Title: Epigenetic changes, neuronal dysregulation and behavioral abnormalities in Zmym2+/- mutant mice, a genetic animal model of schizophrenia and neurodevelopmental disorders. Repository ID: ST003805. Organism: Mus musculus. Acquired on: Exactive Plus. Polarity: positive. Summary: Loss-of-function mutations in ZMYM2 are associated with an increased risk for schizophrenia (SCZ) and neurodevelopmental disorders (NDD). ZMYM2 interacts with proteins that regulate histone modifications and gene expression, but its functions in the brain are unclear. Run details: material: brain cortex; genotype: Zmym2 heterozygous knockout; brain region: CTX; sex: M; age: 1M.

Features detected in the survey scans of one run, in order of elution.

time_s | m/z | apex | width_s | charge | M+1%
36 | 525.285 | 8.3e4 | 1 | 1 | 23
36 | 282.120 | 1.6e5 | 4 | 1 | 13
37 | 245.161 | 1.3e5 | 3 | - | -
37 | 438.113 | 1.2e5 | 3 | 1 | 18
38 | 284.099 | 2.6e5 | 4 | 1 | 10
38 | 248.149 | 7.7e4 | 3 | - | -
38 | 269.088 | 4.3e5 | 4 | 1 | 13
38 | 422.140 | 3.6e5 | 6 | 1 | 17
38 | 372.151 | 3.0e5 | 5 | 1 | 16
39 | 229.154 | 2.4e5 | 4 | 1 | 13
39 | 415.157 | 7.6e4 | 4 | 1 | 19
39 | 322.055 | 2.2e5 | 7 | 1 | 11
39 | 327.141 | 1.6e5 | 5 | 1 | 12
40 | 559.151 | 7.1e5 | 3 | 1 | 23
40 | 443.083 | 7.0e5 | 5 | 1 | 17
40 | 262.165 | 3.3e5 | 3 | 1 | 14
41 | 295.066 | 7.3e5 | 3 | 1 | 11
41 | 268.104 | 5.0e5 | 3 | 1 | 12
42 | 229.032 | 1.6e5 | 7 | 1 | 10
42 | 306.081 | 9.5e4 | 6 | - | -
45 | 411.112 | 2.6e5 | 3 | 1 | 16
45 | 543.155 | 7.8e4 | 4 | 1 | 25
45 | 291.048 | 3.8e5 | 4 | 1 | 10
45 | 488.156 | 1.2e5 | 3 | 1 | 24
45 | 527.159 | 8.7e4 | 4 | 1 | 24
47 | 509.149 | 8.9e4 | 2 | 1 | 17
47 | 316.212 | 8.8e4 | 2 | 1 | 17
47 | 446.261 | 8.5e4 | 3 | 1 | 19
48 | 242.100 | 4.1e5 | 2 | 1 | 9
48 | 388.255 | 2.5e5 | 2 | 1 | 18
48 | 273.038 | 1.7e5 | 3 | 1 | 10
48 | 344.229 | 1.5e5 | 2 | 1 | 15
48 | 305.064 | 1.3e5 | 3 | 1 | 12
48 | 300.202 | 1.0e5 | 2 | 1 | 11
48 | 287.082 | 8.8e4 | 2 | - | -
48 | 490.287 | 7.6e4 | 3 | 1 | 27
48 | 264.217 | 6.4e5 | 3 | 1 | 14
48 | 432.281 | 5.1e5 | 2 | 1 | 20
48 | 220.118 | 4.6e5 | 2 | 1 | 10
48 | 262.202 | 1.4e5 | 3 | 1 | 13
48 | 491.138 | 1.1e5 | 2 | 1 | 21
48 | 239.149 | 1.1e5 | 3 | 1 | 15
48 | 298.097 | 8.9e4 | 3 | 1 | 13
48 | 283.176 | 8.5e4 | 3 | 1 | 15
48 | 252.108 | 3.3e5 | 3 | 1 | 9
48 | 260.222 | 3.2e5 | 3 | 1 | 16
48 | 470.147 | 2.9e5 | 4 | 1 | 22
48 | 228.196 | 9.4e4 | 3 | 1 | 12
49 | 292.248 | 8.5e4 | 6 | - | -
49 | 476.308 | 3.5e5 | 3 | 1 | 24
51 | 520.334 | 1.7e5 | 6 | 1 | 29
147 | 246.206 | 3.7e5 | 29 | 1 | 15
147 | 264.217 | 1.1e5 | 31 | 1 | 15
147 | 279.236 | 9.5e4 | 27 | 1 | 10
149 | 278.233 | 6.1e5 | 31 | - | -
158 | 292.248 | 3.1e5 | 20 | 1 | 17
161 | 273.019 | 1.5e5 | 9 | 1 | 12
162 | 251.037 | 9.4e4 | 8 | 1 | 10
163 | 260.222 | 1.5e5 | 19 | 1 | 15
163 | 271.115 | 1.4e5 | 28 | 1 | 15
164 | 379.249 | 8.5e4 | 3 | 2 | 38
164 | 520.334 | 8.5e4 | 6 | - | -
167 | 564.360 | 7.8e4 | 5 | 1 | 30
168 | 401.262 | 9.2e4 | 5 | 2 | 48
171 | 423.275 | 1.0e5 | 5 | 2 | 45
173 | 273.019 | 2.4e5 | 10 | 1 | 15
174 | 251.037 | 1.4e5 | 10 | 1 | 9
174 | 285.131 | 1.2e5 | 39 | - | -
174 | 445.289 | 1.2e5 | 4 | 2 | 51
176 | 329.157 | 1.3e5 | 35 | - | -
176 | 467.302 | 1.0e5 | 4 | 2 | 47
179 | 424.052 | 2.7e5 | 7 | 1 | 20
179 | 489.315 | 1.1e5 | 4 | 2 | 48
180 | 286.238 | 1.5e5 | 15 | - | -
180 | 274.238 | 3.0e5 | 6 | - | -
180 | 306.264 | 7.1e5 | 6 | 1 | 19
180 | 511.328 | 1.0e5 | 4 | 2 | 55
182 | 246.160 | 1.0e5 | 8 | 1 | 14
182 | 580.041 | 1.7e5 | 5 | 1 | 26
182 | 318.264 | 1.3e5 | 13 | 1 | 17
183 | 533.341 | 1.0e5 | 4 | 2 | 56
183 | 269.137 | 8.2e4 | 53 | - | -
183 | 468.245 | 1.2e5 | 3 | - | -
184 | 317.121 | 2.7e5 | 5 | 1 | 15
184 | 555.354 | 8.6e4 | 4 | 2 | 65
186 | 577.368 | 8.9e4 | 4 | 2 | 58
187 | 342.228 | 8.1e4 | 6 | 1 | 20
188 | 599.381 | 1.0e5 | 3 | 2 | 56
188 | 308.170 | 7.5e4 | 14 | - | -
188 | 621.394 | 9.0e4 | 3 | 2 | 69
188 | 489.315 | 7.7e4 | 4 | 2 | 50
189 | 339.142 | 9.9e4 | 19 | - | -
189 | 233.078 | 9.4e4 | 14 | - | -
189 | 244.191 | 1.9e5 | 9 | 1 | 15
189 | 240.207 | 8.6e4 | 13 | - | -
189 | 511.328 | 7.5e4 | 3 | - | -
189 | 298.199 | 1.5e5 | 10 | - | -
191 | 288.253 | 3.8e5 | 6 | 1 | 17
191 | 311.147 | 1.8e5 | 33 | - | -
191 | 241.204 | 1.2e5 | 5 | - | -
192 | 555.354 | 8.0e4 | 3 | 1 | 25
192 | 362.254 | 5.2e5 | 4 | 1 | 20
192 | 384.236 | 1.1e5 | 4 | 1 | 19
193 | 326.233 | 1.6e5 | 4 | 1 | 24
193 | 227.126 | 1.2e5 | 20 | - | -
193 | 344.243 | 1.1e5 | 5 | 1 | 21
193 | 304.249 | 9.0e4 | 10 | - | -
193 | 577.368 | 8.2e4 | 3 | 2 | 68
193 | 334.186 | 1.5e5 | 17 | 1 | 18
193 | 599.381 | 8.5e4 | 3 | 2 | 60
193 | 300.217 | 8.5e4 | 6 | 1 | 18
194 | 328.145 | 9.6e4 | 12 | - | -
195 | 367.173 | 9.2e4 | 30 | - | -
195 | 621.394 | 8.0e4 | 4 | 1 | 30
195 | 309.227 | 1.8e5 | 9 | 1 | 16
195 | 399.200 | 9.9e4 | 25 | - | -
195 | 295.152 | 9.8e4 | 37 | - | -
195 | 327.142 | 5.9e5 | 12 | - | -
196 | 413.179 | 1.1e5 | 12 | 1 | 17
196 | 341.158 | 1.6e5 | 13 | - | -
196 | 332.280 | 1.2e5 | 5 | 1 | 25
196 | 327.179 | 9.5e4 | 36 | 1 | 18
196 | 665.420 | 8.3e4 | 3 | 2 | 69
196 | 254.173 | 2.0e5 | 9 | 1 | 13
196 | 268.019 | 9.9e4 | 8 | - | -
197 | 381.189 | 7.6e4 | 35 | - | -
197 | 401.179 | 2.8e5 | 10 | - | -
197 | 410.239 | 1.0e5 | 9 | - | -
198 | 299.147 | 9.2e4 | 13 | - | -
198 | 318.264 | 5.4e5 | 4 | 1 | 18
198 | 487.050 | 1.1e5 | 3 | 1 | 30
198 | 482.094 | 9.1e4 | 3 | 1 | 25
198 | 253.143 | 8.9e4 | 34 | - | -
199 | 415.195 | 1.3e5 | 10 | - | -
199 | 236.167 | 7.8e4 | 21 | - | -
199 | 254.223 | 2.6e5 | 7 | - | -
199 | 336.202 | 2.2e5 | 13 | - | -
199 | 322.186 | 9.9e4 | 12 | - | -
201 | 369.189 | 1.5e5 | 30 | - | -
201 | 475.216 | 1.4e5 | 8 | 1 | 22
202 | 237.148 | 1.5e5 | 31 | - | -
202 | 684.344 | 9.0e4 | 4 | 1 | 36
202 | 466.229 | 1.1e5 | 3 | 1 | 22
202 | 343.173 | 1.0e5 | 27 | - | -
203 | 318.191 | 1.6e5 | 8 | - | -
203 | 325.162 | 1.1e5 | 44 | 1 | 20
203 | 302.269 | 4.8e5 | 4 | 1 | 19
203 | 377.181 | 3.2e5 | 4 | 1 | 20
203 | 297.169 | 8.0e4 | 38 | - | -
203 | 342.228 | 8.1e4 | 6 | 1 | 22
204 | 383.205 | 8.6e4 | 35 | - | -
204 | 459.221 | 1.4e5 | 11 | 1 | 22
204 | 249.196 | 1.3e5 | 4 | - | -
204 | 504.041 | 9.8e4 | 4 | 1 | 22
205 | 313.162 | 1.3e5 | 18 | 1 | 17
205 | 397.184 | 7.5e4 | 30 | 1 | 22
205 | 392.228 | 1.0e5 | 7 | - | -
205 | 290.269 | 9.3e4 | 3 | 1 | 19
206 | 225.110 | 1.9e5 | 6 | - | -
206 | 258.243 | 7.8e4 | 4 | - | -
207 | 385.184 | 2.2e5 | 25 | - | -
207 | 365.046 | 1.0e5 | 3 | 1 | 18
207 | 399.178 | 1.8e5 | 3 | 1 | 27
208 | 290.985 | 1.0e5 | 5 | - | -
208 | 337.199 | 8.5e4 | 28 | - | -
208 | 236.081 | 8.4e4 | 4 | - | -
209 | 344.244 | 3.2e5 | 3 | 1 | 22
209 | 326.233 | 2.0e5 | 4 | 1 | 21
209 | 656.072 | 1.3e5 | 3 | 1 | 37
209 | 366.226 | 7.6e4 | 4 | - | -
209 | 268.189 | 3.7e5 | 4 | 1 | 16
209 | 261.110 | 2.7e5 | 6 | - | -
209 | 236.162 | 1.3e5 | 4 | 1 | 13
210 | 384.296 | 1.6e5 | 4 | - | -
210 | 367.270 | 8.9e4 | 4 | - | -
210 | 505.040 | 2.1e5 | 3 | - | -
210 | 552.266 | 1.7e5 | 3 | 1 | 26
210 | 500.084 | 2.7e5 | 3 | 1 | 27
210 | 366.107 | 9.3e4 | 5 | - | -
210 | 459.239 | 8.2e4 | 3 | 2 | 54
211 | 251.128 | 6.5e5 | 4 | 1 | 16
211 | 273.110 | 3.7e5 | 4 | 1 | 13
211 | 223.169 | 1.3e5 | 32 | 1 | 15
211 | 836.545 | 7.7e4 | 16 | - | -
212 | 268.239 | 3.0e5 | 3 | 1 | 16
212 | 356.280 | 1.3e5 | 3 | 1 | 19
212 | 238.178 | 1.1e5 | 3 | - | -
212 | 436.255 | 1.4e5 | 7 | - | -
212 | 463.218 | 8.3e4 | 3 | - | -
212 | 390.285 | 8.7e4 | 4 | - | -
212 | 316.285 | 2.5e5 | 3 | 1 | 20
212 | 441.210 | 9.7e4 | 25 | 1 | 25
212 | 309.168 | 9.7e4 | 33 | - | -
213 | 289.141 | 8.2e4 | 5 | - | -
213 | 343.210 | 1.0e5 | 3 | - | -
214 | 347.222 | 5.5e5 | 3 | 1 | 23
214 | 235.133 | 1.6e5 | 6 | 1 | 18
214 | 227.212 | 1.2e5 | 4 | 1 | 15
214 | 304.285 | 1.1e5 | 3 | 1 | 21
214 | 288.129 | 1.3e5 | 3 | - | -
214 | 369.204 | 8.4e4 | 3 | 1 | 26
214 | 293.085 | 8.0e4 | 3 | - | -
214 | 362.218 | 3.3e5 | 6 | 1 | 18
214 | 360.311 | 2.1e5 | 3 | 1 | 21
214 | 328.285 | 1.4e5 | 4 | 1 | 24
214 | 280.189 | 9.1e4 | 4 | - | -
215 | 307.097 | 2.9e5 | 3 | 1 | 22
215 | 329.079 | 1.9e5 | 3 | 1 | 22
215 | 281.173 | 1.2e5 | 12 | 1 | 16
215 | 366.225 | 1.0e5 | 3 | - | -
215 | 272.222 | 8.8e4 | 4 | - | -
215 | 344.243 | 2.2e5 | 3 | 1 | 21
215 | 409.220 | 7.5e4 | 24 | - | -
216 | 320.243 | 2.1e5 | 3 | 1 | 16
216 | 638.303 | 1.6e5 | 3 | 1 | 36
216 | 605.279 | 7.9e4 | 4 | 1 | 34
216 | 531.242 | 1.5e5 | 4 | 1 | 25
216 | 526.287 | 9.7e4 | 5 | 1 | 26
217 | 452.249 | 3.6e5 | 5 | 1 | 22
217 | 457.205 | 2.6e5 | 4 | 1 | 21
217 | 364.270 | 2.5e5 | 3 | 1 | 23
217 | 353.082 | 7.2e5 | 3 | 1 | 25
217 | 362.142 | 1.4e5 | 3 | 1 | 21
217 | 369.056 | 1.2e5 | 3 | 1 | 20
218 | 266.173 | 6.7e5 | 3 | 1 | 14
218 | 331.100 | 4.1e5 | 3 | 1 | 21
218 | 244.191 | 3.5e5 | 3 | 1 | 16
218 | 348.127 | 2.6e5 | 3 | 1 | 19
218 | 237.185 | 2.4e5 | 5 | 1 | 15
218 | 450.270 | 1.5e5 | 4 | 1 | 25
218 | 408.296 | 1.8e5 | 3 | 1 | 25
218 | 255.195 | 1.8e5 | 5 | 1 | 19
218 | 339.157 | 9.1e4 | 3 | - | -
218 | 455.226 | 8.3e4 | 7 | - | -
218 | 566.281 | 7.7e5 | 3 | 1 | 30
218 | 333.049 | 1.1e5 | 3 | - | -
218 | 515.247 | 8.0e4 | 16 | - | -
218 | 346.295 | 7.9e4 | 4 | - | -
219 | 247.133 | 1.8e5 | 3 | 1 | 16
219 | 265.144 | 1.4e5 | 4 | - | -
219 | 305.172 | 1.0e5 | 4 | - | -
219 | 279.093 | 2.9e5 | 3 | 1 | 20
219 | 434.275 | 1.0e5 | 5 | 1 | 28
219 | 292.227 | 9.7e4 | 3 | 1 | 22
219 | 255.159 | 2.2e5 | 4 | 1 | 17
219 | 298.178 | 1.3e5 | 2 | - | -
219 | 305.001 | 1.3e5 | 3 | - | -
219 | 242.212 | 1.2e5 | 5 | - | -
219 | 243.196 | 1.2e5 | 3 | - | -
219 | 283.019 | 3.5e5 | 3 | 1 | 13
219 | 300.046 | 2.3e5 | 3 | 1 | 22
219 | 452.322 | 9.6e4 | 3 | - | -
219 | 427.267 | 8.7e4 | 5 | - | -
220 | 330.300 | 2.5e5 | 3 | 1 | 21
220 | 442.338 | 2.2e5 | 3 | 1 | 21
220 | 236.083 | 8.1e4 | 14 | - | -
220 | 241.141 | 6.1e5 | 4 | 1 | 13
220 | 383.168 | 3.7e5 | 3 | 1 | 21
220 | 378.227 | 2.3e5 | 3 | 1 | 26
220 | 392.228 | 2.0e5 | 3 | - | -
220 | 383.183 | 2.2e5 | 3 | 1 | 22
220 | 423.236 | 1.4e5 | 4 | 1 | 26
220 | 487.288 | 1.3e5 | 3 | 1 | 30
220 | 724.339 | 1.7e5 | 3 | 1 | 36
220 | 455.262 | 1.5e5 | 3 | 1 | 28
220 | 374.327 | 1.1e5 | 3 | 1 | 29
220 | 383.243 | 9.7e4 | 7 | - | -
221 | 254.175 | 1.6e5 | 4 | 1 | 17
221 | 342.300 | 8.8e4 | 3 | - | -
221 | 422.254 | 4.3e5 | 3 | 1 | 27
221 | 298.199 | 1.1e5 | 3 | - | -
221 | 318.301 | 9.5e4 | 3 | - | -
222 | 427.209 | 1.6e5 | 3 | 1 | 23
222 | 425.215 | 9.7e4 | 32 | 1 | 28
222 | 300.157 | 9.7e4 | 3 | - | -
222 | 272.259 | 9.3e4 | 5 | - | -
222 | 233.154 | 1.1e5 | 4 | - | -
222 | 367.173 | 8.4e4 | 6 | - | -
223 | 370.259 | 2.9e5 | 3 | 1 | 26
223 | 260.258 | 1.5e5 | 4 | - | -
223 | 466.280 | 4.0e5 | 3 | 1 | 31
223 | 335.222 | 1.5e5 | 3 | 1 | 22
223 | 375.214 | 1.5e5 | 3 | 1 | 24
223 | 317.211 | 9.5e4 | 3 | - | -
223 | 652.318 | 6.5e5 | 3 | 1 | 32
223 | 534.255 | 3.9e5 | 2 | 1 | 26
223 | 343.188 | 2.8e5 | 3 | 1 | 20
223 | 418.244 | 1.7e5 | 5 | - | -
223 | 242.175 | 1.2e5 | 5 | - | -
223 | 384.274 | 1.0e5 | 3 | 1 | 19
223 | 257.222 | 1.4e5 | 3 | 1 | 16
224 | 325.249 | 4.4e5 | 3 | 1 | 21
224 | 390.358 | 4.1e5 | 5 | 1 | 25
224 | 510.307 | 2.1e5 | 3 | 1 | 30
224 | 332.183 | 1.1e5 | 7 | - | -
224 | 220.133 | 9.3e4 | 3 | - | -
224 | 233.190 | 7.9e4 | 3 | - | -
224 | 332.162 | 5.6e5 | 3 | - | -
224 | 234.185 | 5.0e5 | 3 | 1 | 15
224 | 609.388 | 2.9e5 | 2 | 1 | 44
224 | 529.272 | 2.3e5 | 3 | 1 | 32
224 | 524.539 | 9.5e4 | 212 | - | -
224 | 294.206 | 1.4e5 | 4 | 1 | 18
224 | 357.225 | 8.0e4 | 9 | - | -
224 | 554.333 | 9.4e4 | 3 | 1 | 28
225 | 292.191 | 9.6e4 | 7 | - | -
225 | 360.311 | 7.9e4 | 5 | - | -
225 | 360.047 | 1.1e5 | 3 | - | -
226 | 358.051 | 1.3e5 | 3 | - | -
226 | 348.990 | 1.2e5 | 3 | - | -
226 | 376.342 | 5.7e5 | 3 | 1 | 21
226 | 251.000 | 3.9e5 | 3 | 1 | 7
226 | 269.174 | 2.0e5 | 6 | - | -
226 | 350.987 | 1.0e5 | 3 | - | -
226 | 344.316 | 2.4e5 | 7 | - | -
226 | 224.063 | 1.9e5 | 3 | - | -
226 | 264.055 | 1.4e5 | 3 | - | -
226 | 265.053 | 1.0e5 | 3 | - | -
226 | 224.165 | 8.0e4 | 3 | - | -
227 | 500.380 | 1.5e5 | 3 | 1 | 33
227 | 328.212 | 8.2e4 | 3 | - | -
227 | 264.196 | 8.0e4 | 4 | - | -
227 | 279.217 | 3.5e5 | 3 | 1 | 16
227 | 311.185 | 3.4e5 | 3 | 1 | 21
227 | 620.292 | 1.9e5 | 3 | 1 | 30
227 | 346.332 | 1.6e5 | 4 | 1 | 26
227 | 333.167 | 1.3e5 | 6 | 1 | 19
227 | 296.220 | 9.6e4 | 3 | - | -
227 | 301.199 | 6.5e5 | 3 | 1 | 13
227 | 738.355 | 6.1e5 | 3 | 1 | 36
227 | 315.123 | 2.1e5 | 3 | 1 | 20
227 | 337.105 | 1.9e5 | 3 | 1 | 19
227 | 249.147 | 1.5e5 | 4 | - | -
227 | 332.149 | 1.3e5 | 3 | 1 | 26
227 | 355.210 | 1.0e5 | 10 | - | -
227 | 251.164 | 9.8e4 | 37 | - | -
227 | 309.204 | 7.0e5 | 3 | 1 | 17
227 | 242.212 | 9.5e4 | 3 | - | -
228 | 220.170 | 9.0e4 | 3 | - | -
228 | 576.193 | 8.5e4 | 3 | 1 | 35
228 | 227.201 | 5.6e5 | 5 | 1 | 16
228 | 225.091 | 1.8e5 | 3 | 1 | 19
228 | 307.188 | 1.7e5 | 6 | - | -
228 | 323.184 | 7.5e4 | 37 | - | -
228 | 371.241 | 6.2e5 | 3 | 1 | 18
228 | 295.190 | 2.8e5 | 3 | 1 | 17
228 | 341.129 | 2.6e5 | 3 | 1 | 25
228 | 286.274 | 1.2e5 | 5 | - | -
228 | 370.332 | 1.2e5 | 9 | - | -
229 | 236.201 | 8.7e4 | 3 | - | -
229 | 339.214 | 3.4e5 | 3 | 1 | 19
229 | 285.206 | 2.0e5 | 4 | 1 | 20
229 | 308.220 | 1.9e5 | 3 | 1 | 24
229 | 281.211 | 1.4e5 | 17 | - | -
229 | 326.233 | 1.6e5 | 2 | 1 | 23
229 | 339.154 | 1.5e5 | 3 | 1 | 18
229 | 530.255 | 1.2e5 | 2 | 1 | 37
229 | 302.233 | 1.0e5 | 4 | - | -
229 | 402.150 | 8.9e4 | 3 | - | -
229 | 424.132 | 8.3e4 | 3 | - | -
229 | 333.146 | 7.9e4 | 2 | - | -
230 | 258.206 | 4.5e5 | 3 | 1 | 16
230 | 299.162 | 2.6e5 | 3 | 1 | 26
230 | 226.180 | 2.5e5 | 3 | 1 | 12
230 | 280.188 | 2.4e5 | 3 | 1 | 14
230 | 238.144 | 1.9e5 | 3 | - | -
230 | 228.268 | 1.5e5 | 3 | - | -
230 | 318.300 | 2.6e5 | 3 | 1 | 20
230 | 351.216 | 8.8e4 | 32 | - | -
230 | 231.159 | 9.8e4 | 3 | - | -
230 | 824.392 | 1.5e5 | 2 | 1 | 49
230 | 256.300 | 1.4e5 | 2 | 1 | 28
230 | 227.162 | 1.2e5 | 3 | - | -
230 | 267.158 | 9.6e4 | 7 | - | -
231 | 417.319 | 8.2e4 | 3 | 2 | 50
231 | 236.084 | 7.8e4 | 13 | - | -
231 | 432.369 | 4.3e5 | 3 | 1 | 29
231 | 471.131 | 1.4e5 | 3 | 1 | 25
231 | 439.332 | 8.2e4 | 3 | - | -
231 | 395.306 | 8.1e4 | 3 | - | -
232 | 367.188 | 1.1e5 | 3 | 1 | 24
232 | 362.233 | 9.0e4 | 3 | - | -
232 | 225.149 | 5.8e5 | 4 | 1 | 14
232 | 265.141 | 3.4e5 | 4 | 1 | 15
232 | 283.190 | 1.6e5 | 13 | 1 | 20
232 | 407.233 | 1.1e5 | 2 | 1 | 26
232 | 243.159 | 7.2e5 | 4 | 1 | 15
232 | 253.180 | 4.6e5 | 3 | 1 | 16
232 | 287.123 | 1.3e5 | 4 | - | -
233 | 221.117 | 6.0e5 | 3 | 1 | 16
233 | 706.328 | 5.1e5 | 2 | 1 | 32
233 | 450.158 | 3.0e5 | 236 | - | -
233 | 272.259 | 2.1e5 | 3 | 1 | 18
233 | 316.285 | 1.8e5 | 3 | 1 | 16
233 | 285.290 | 1.7e5 | 3 | 1 | 21
233 | 304.248 | 1.4e5 | 3 | - | -
233 | 558.421 | 1.2e5 | 3 | 1 | 36
233 | 242.212 | 1.2e5 | 3 | - | -
233 | 680.349 | 1.0e5 | 2 | 1 | 34
233 | 711.284 | 9.9e4 | 2 | - | -
